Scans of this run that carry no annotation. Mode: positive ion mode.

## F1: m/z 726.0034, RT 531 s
**+++ [>30%]** 87.0485 / 115.0796 / 117.0597 / 117.0966 / 133.0887 / 157.1259 / 175.1348 / 186.1288 / 233.1779 / 313.2026 / 389.2206 / 389.2532 / 447.2608 / 447.2919 / 505.3269 / 563.3784 / 621.3898 / 679.4230 / 703.4625 / 722.4922 / 722.7960 / 722.9976

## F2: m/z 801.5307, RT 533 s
**+++ [>30%]** 801.5287
**++ [5-30%]** 117.0958 / 175.1364
**+ [<5%]** 99.0867 / 103.0433 / 157.1075 / 157.1268 / 186.1275 / 233.1777 / 331.2106 / 389.2499 / 419.2286 / 447.2970 / 477.2727 / 505.3364 / 535.3126 / 563.3830 / 593.3514 / 651.3974 / 709.4392 / 767.4752 / 768.4781

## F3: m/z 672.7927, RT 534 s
**+++ [>30%]** 670.4568 / 670.9607
**++ [5-30%]** 99.0854 / 115.0786 / 117.0958 / 133.0894 / 144.0812 / 157.1243 / 175.1370 / 389.2543 / 447.2895 / 505.3334 / 615.4125 / 669.4442 / 669.7766 / 669.9478
**+ [<5%]** 87.0499 / 177.1167 / 233.1818 / 563.3710 / 614.7548 / 641.3690

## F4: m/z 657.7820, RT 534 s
**+++ [>30%]** 87.0495 / 89.0652 / 99.0851 / 115.0789 / 117.0957 / 133.0910 / 175.1396 / 177.1171 / 233.1823 / 389.2454 / 447.2949 / 505.3359 / 563.3787 / 654.7598 / 655.0929 / 655.3815 / 655.4399
**++ [5-30%]** 363.2017 / 419.2627 / 421.2428 / 521.3301 / 637.4125

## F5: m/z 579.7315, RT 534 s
**+++ [>30%]** 117.0948 / 133.0917 / 157.1065 / 175.1344 / 299.1427 / 305.1613 / 331.2112 / 367.2190 / 389.2533 / 396.2392 / 396.7480 / 421.2461 / 447.2927 / 448.2964 / 483.3064 / 505.3371 / 537.3198 / 563.3785 / 577.3511
**++ [5-30%]** 372.2479 / 541.3522 / 576.3705

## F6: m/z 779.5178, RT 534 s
**+++ [>30%]** 779.5166
**++ [5-30%]** 117.0958 / 175.1371
**+ [<5%]** 87.0500 / 99.0854 / 103.0438 / 115.0793 / 157.1081 / 157.1258 / 186.1264 / 233.1810 / 375.2003 / 389.2536 / 433.2437 / 447.2936 / 505.3353 / 549.3257 / 563.3805 / 607.3710 / 665.4076 / 679.4598 / 723.4531

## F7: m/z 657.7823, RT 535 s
**+++ [>30%]** 87.0494 / 89.0651 / 99.0861 / 115.0788 / 117.0951 / 133.0899 / 157.1278 / 175.1366 / 177.1146 / 233.1769 / 389.2530 / 447.2927 / 505.3312 / 563.3842 / 621.4144 / 654.7546 / 655.0952 / 655.3937 / 655.4343
**++ [5-30%]** 313.2040 / 651.4306 / 654.4178

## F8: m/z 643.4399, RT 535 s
**+++ [>30%]** 99.0850 / 115.0804 / 117.0959 / 133.0907 / 175.1367 / 233.1786 / 389.2512 / 447.2895 / 505.3420 / 640.0856 / 640.4130 / 640.7576 / 641.9357
**++ [5-30%]** 89.0646 / 157.1295 / 177.1154 / 349.1853 / 375.2357 / 521.3337 / 563.3775 / 621.4064 / 639.3988

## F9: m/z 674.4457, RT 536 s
**+++ [>30%]** 674.4438
**++ [5-30%]** 117.0950 / 133.0899 / 144.0826 / 175.1371 / 233.1790 / 331.2090 / 371.2408 / 389.2510 / 447.2922 / 505.3341 / 525.2949 / 563.3779 / 621.4236 / 670.9584 / 671.4623 / 671.9617 / 672.4000
**+ [<5%]** 115.0802 / 157.1281 / 506.3103 / 641.3755

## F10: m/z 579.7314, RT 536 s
**+++ [>30%]** 117.0969 / 133.0903 / 175.1385 / 299.1463 / 305.1603 / 313.1993 / 331.2057 / 363.2012 / 389.2581 / 447.2953 / 505.3365 / 563.3699 / 576.3765 / 576.7066 / 577.0464
**++ [5-30%]** 87.0472 / 89.0642 / 115.0808 / 233.1785 / 421.2353 / 537.3222 / 570.3798

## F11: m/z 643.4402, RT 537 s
**+++ [>30%]** 87.0496 / 117.0954 / 133.0909 / 175.1375 / 177.1169 / 389.2550 / 447.2952 / 505.3372 / 563.3780 / 640.4230
**++ [5-30%]** 89.0647 / 99.0851 / 108.0927 / 157.1282 / 233.1785 / 313.1994 / 437.2385 / 491.3013 / 549.3558 / 611.3699 / 621.4213 / 641.4376

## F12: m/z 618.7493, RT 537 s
**+++ [>30%]** 615.4061 / 615.7401 / 616.0776
**++ [5-30%]** 103.0426 / 115.0801 / 117.0970 / 133.0897 / 157.1260 / 175.1372 / 233.1778 / 363.1659 / 363.2109 / 389.2558 / 425.2475 / 429.2842 / 447.2915 / 448.2943 / 483.2947 / 505.3349 / 563.3719 / 595.3342 / 616.4147

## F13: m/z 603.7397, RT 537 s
**+++ [>30%]** 115.0809 / 117.0958 / 175.1362 / 319.1414 / 389.2516 / 432.2553 / 447.2985 / 505.3346 / 563.3747 / 600.7275 / 601.0664 / 601.4025
**++ [5-30%]** 87.0495 / 99.0860 / 103.0420 / 313.2007 / 345.1940 / 371.2432 / 435.2212 / 493.2657 / 600.3669 / 601.7368

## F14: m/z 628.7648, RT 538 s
**+++ [>30%]** 89.0661 / 115.0800 / 117.0962 / 133.0894 / 175.1375 / 177.1155 / 233.1784 / 389.2520 / 447.2964 / 505.3351 / 563.3709 / 625.3939 / 625.7495 / 626.0794 / 626.4142
**++ [5-30%]** 99.0839 / 108.0901 / 313.2015 / 331.2131 / 393.2089 / 503.3235 / 621.4188

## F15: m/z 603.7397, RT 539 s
**+++ [>30%]** 117.0954 / 389.2548 / 447.2959 / 505.3346 / 563.3701 / 600.7271 / 601.0626 / 601.4010
**++ [5-30%]** 87.0492 / 89.0664 / 115.0801 / 157.1277 / 175.1368 / 233.1756 / 313.2019 / 319.1371 / 331.2091 / 371.2443 / 377.1823 / 448.3029 / 493.2634 / 551.2988

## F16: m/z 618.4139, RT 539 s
**+++ [>30%]** 615.4055 / 615.7414 / 616.0760
**++ [5-30%]** 117.0958 / 133.0906 / 175.1367 / 233.1779 / 389.2542 / 447.2939 / 505.3344 / 616.4120 / 616.7421
**+ [<5%]** 99.0846 / 103.0451 / 115.0799 / 313.2088 / 331.2070 / 363.1652 / 421.2042 / 563.3770 / 595.3270 / 615.0594

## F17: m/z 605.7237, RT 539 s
**+++ [>30%]** 605.7269
**++ [5-30%]** 87.0497 / 115.0791 / 117.0957 / 133.0901 / 175.1384 / 313.2019 / 319.1359 / 331.2117 / 377.1862 / 389.2520 / 432.2585 / 435.2215 / 447.2893 / 461.2763 / 505.3340 / 519.3204 / 563.3790 / 603.3683 / 603.4092
**+ [<5%]** 233.1777 / 545.3633

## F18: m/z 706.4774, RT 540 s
**+++ [>30%]** 117.0958 / 133.0907 / 175.1366 / 706.4696
**++ [5-30%]** 87.0490 / 89.0656 / 99.0858 / 115.0820 / 157.1263 / 166.0929 / 177.1148 / 233.1769 / 389.2520 / 421.2459 / 447.2957 / 649.1060 / 649.4384 / 670.4648 / 670.9542 / 703.4619 / 703.7943 / 704.1191

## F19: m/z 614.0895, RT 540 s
**+++ [>30%]** 117.0957 / 175.1375 / 389.2505 / 447.2935 / 505.3269 / 611.3927 / 611.8909
**++ [5-30%]** 89.0642 / 99.0850 / 115.0795 / 133.0906 / 233.1786 / 255.1615 / 349.1833 / 355.0714 / 371.2368 / 523.3107 / 563.3732 / 581.3478 / 610.7322 / 611.0627 / 612.3898

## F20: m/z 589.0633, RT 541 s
**+++ [>30%]** 117.0944 / 299.1432 / 300.1443 / 301.1585 / 389.2516 / 447.2933 / 505.3418 / 586.0508 / 586.3913 / 586.7256 / 587.0615
**++ [5-30%]** 89.0656 / 115.0800 / 175.1390 / 186.1265 / 302.1590 / 313.1986 / 391.1987 / 439.2549 / 563.3664 / 564.3817 / 587.3973

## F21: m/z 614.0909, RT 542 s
**+++ [>30%]** 89.0649 / 117.0960 / 133.0904 / 157.1280 / 175.1363 / 313.1986 / 331.2100 / 389.2540 / 447.2918 / 476.2997 / 505.3315 / 563.3724 / 611.3918 / 611.8943 / 612.4027
**++ [5-30%]** 177.1186 / 355.0728 / 407.2280 / 448.2949 / 581.3465 / 610.7414 / 611.0762

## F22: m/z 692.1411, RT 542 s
**+++ [>30%]** 99.0856 / 115.0800 / 117.0954 / 133.0898 / 157.1266 / 175.1368 / 177.1154 / 233.1787 / 389.2514 / 447.2897 / 563.3789 / 688.7831 / 689.1156 / 689.4529
**++ [5-30%]** 87.0504 / 144.0820 / 313.1987 / 505.3311 / 621.4255 / 634.4344 / 653.4088 / 679.4605

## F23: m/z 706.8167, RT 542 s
**+++ [>30%]** 87.0495 / 89.0647 / 99.0859 / 115.0799 / 117.0964 / 133.0905 / 144.0816 / 157.1260 / 175.1382 / 177.1177 / 233.1774 / 389.2522 / 447.2875 / 505.3315 / 649.1075 / 670.4617 / 670.9614 / 703.4570
**++ [5-30%]** 184.0774 / 563.3744 / 621.4194 / 649.4306

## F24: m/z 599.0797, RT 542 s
**+++ [>30%]** 89.0648 / 115.0789 / 117.0950 / 133.0914 / 175.1369 / 233.1806 / 331.2070 / 389.2562 / 421.2477 / 447.2952 / 483.3054 / 505.3368 / 595.3660 / 596.0656
**++ [5-30%]** 99.0850 / 157.1109 / 177.1169 / 425.2668 / 454.2901 / 537.3188 / 563.3741 / 596.3854

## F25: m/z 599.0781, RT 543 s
**+++ [>30%]** 117.0957 / 133.0899 / 175.1369 / 177.1178 / 313.1990 / 331.2108 / 363.2000 / 389.2549 / 447.2922 / 505.3369 / 563.3777 / 595.3750 / 596.3912
**++ [5-30%]** 87.0487 / 89.0662 / 305.1611 / 371.2442 / 396.2425 / 479.2920 / 537.3254 / 595.7113 / 596.0486

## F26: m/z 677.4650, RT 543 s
**+++ [>30%]** 87.0494 / 89.0642 / 99.0868 / 115.0795 / 117.0950 / 133.0903 / 157.1265 / 175.1365 / 177.1156 / 191.1322 / 233.1766 / 419.2640 / 449.2712 / 505.3270 / 521.3347 / 667.4258 / 674.1050 / 674.4406 / 674.7740
**++ [5-30%]** 579.3745 / 593.3893 / 653.4039

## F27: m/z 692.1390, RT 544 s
**+++ [>30%]** 87.0498 / 99.0850 / 115.0800 / 117.0956 / 133.0905 / 157.1275 / 175.1373 / 177.1150 / 233.1783 / 389.2504 / 447.2916 / 505.3379 / 563.3765 / 621.4183 / 689.1179
**++ [5-30%]** 89.0651 / 391.2310 / 429.2861 / 535.3440 / 679.4570 / 688.7824 / 689.4404

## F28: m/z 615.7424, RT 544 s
**+++ [>30%]** 615.7413
**++ [5-30%]** 117.0960 / 175.1358 / 313.2010 / 331.2134 / 349.1850 / 389.2499 / 407.2255 / 418.2512 / 447.2920 / 505.3337 / 563.3746
**+ [<5%]** 87.0495 / 99.0854 / 115.0799 / 144.0830 / 166.0956 / 177.1179 / 371.2434 / 448.2946 / 465.2658 / 581.3549

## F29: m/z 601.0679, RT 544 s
**+++ [>30%]** 601.0657
**++ [5-30%]** 117.0958 / 133.0895 / 175.1366 / 255.1612 / 305.1605 / 331.2114 / 363.2001 / 389.2518 / 421.2422 / 447.2958 / 448.2988 / 505.3334 / 563.3741 / 595.3702
**+ [<5%]** 157.1247 / 177.1169 / 233.1799 / 313.2013 / 483.3094 / 503.3170 / 537.3322

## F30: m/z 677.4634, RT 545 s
**+++ [>30%]** 87.0492 / 89.0654 / 99.0847 / 115.0807 / 117.0952 / 133.0911 / 144.0804 / 157.1281 / 175.1375 / 177.1170 / 233.1774 / 349.1869 / 389.2480 / 393.2132 / 433.2764 / 447.2921 / 461.2963 / 463.2856 / 505.3340 / 674.1085 / 674.4490 / 674.7857

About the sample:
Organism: Mus musculus
MS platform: impact
Preparation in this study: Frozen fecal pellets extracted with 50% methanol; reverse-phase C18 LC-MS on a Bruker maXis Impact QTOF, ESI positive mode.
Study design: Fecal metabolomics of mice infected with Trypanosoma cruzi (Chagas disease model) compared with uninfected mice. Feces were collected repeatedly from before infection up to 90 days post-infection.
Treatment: uninfected control
Health: healthy
Latitude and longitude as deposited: 32.84 N, 117.26 W
Infection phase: post
Extract: 50% methanol
Time: day 64 post-infection
Material: feces
Method: LC-MS C18 positive ESI, maXis Impact
